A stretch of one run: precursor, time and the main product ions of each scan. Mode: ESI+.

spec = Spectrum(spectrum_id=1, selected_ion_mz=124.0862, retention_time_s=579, peak_list=[(124.086, 100), (86.608, 2)])

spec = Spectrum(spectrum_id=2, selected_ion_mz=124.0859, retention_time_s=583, peak_list=[(124.089, 100), (123.090, 16), (124.045, 11), (123.810, 4)])

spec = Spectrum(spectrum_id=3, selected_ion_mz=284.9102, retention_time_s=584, peak_list=[(261.890, 100), (279.905, 39), (238.866, 32), (262.890, 27), (281.901, 24), (228.890, 22), (100.961, 19), (210.880, 19), (234.892, 18), (263.882, 18), (252.898, 17), (240.866, 16), (128.965, 16), (220.796, 16), (243.804, 16), (245.877, 16), (243.885, 15), (246.898, 15)])

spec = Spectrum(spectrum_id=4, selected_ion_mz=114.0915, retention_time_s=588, peak_list=[(114.095, 100), (113.987, 19), (114.026, 17)])

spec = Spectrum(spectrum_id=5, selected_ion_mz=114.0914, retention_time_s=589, peak_list=[(114.090, 100), (114.034, 18)])

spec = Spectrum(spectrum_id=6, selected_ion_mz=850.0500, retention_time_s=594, peak_list=[(808.004, 100), (850.053, 50), (807.921, 27), (244.992, 22), (339.945, 21), (543.940, 20), (809.020, 19), (806.427, 18), (388.988, 17), (311.205, 16), (293.917, 15), (815.351, 14), (244.919, 14), (459.999, 14), (348.959, 14), (699.390, 14), (245.935, 13), (247.932, 13)])

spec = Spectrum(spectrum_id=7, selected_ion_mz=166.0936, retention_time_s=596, peak_list=[(166.097, 100), (125.088, 20), (124.084, 15), (120.076, 11), (123.037, 7), (80.948, 4)])

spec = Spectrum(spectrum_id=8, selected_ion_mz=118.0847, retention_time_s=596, peak_list=[(118.084, 100), (100.114, 34), (80.938, 15)])

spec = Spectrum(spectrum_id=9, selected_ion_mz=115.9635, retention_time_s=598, peak_list=[(115.965, 100), (98.960, 15), (92.941, 13), (97.955, 7), (106.939, 7), (104.007, 3)])

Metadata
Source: Staphylococcus lugdunensis
Mass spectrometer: maXis
Study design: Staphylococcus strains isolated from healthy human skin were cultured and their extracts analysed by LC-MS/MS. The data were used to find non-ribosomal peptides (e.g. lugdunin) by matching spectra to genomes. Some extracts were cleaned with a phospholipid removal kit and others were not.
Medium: Tryptic Soy Broth
Setting: healthy human skin isolate
Extract: methanol
Material: bacterial culture supernatant extract
Title: Staphylococcus healthy skin isolates
Repository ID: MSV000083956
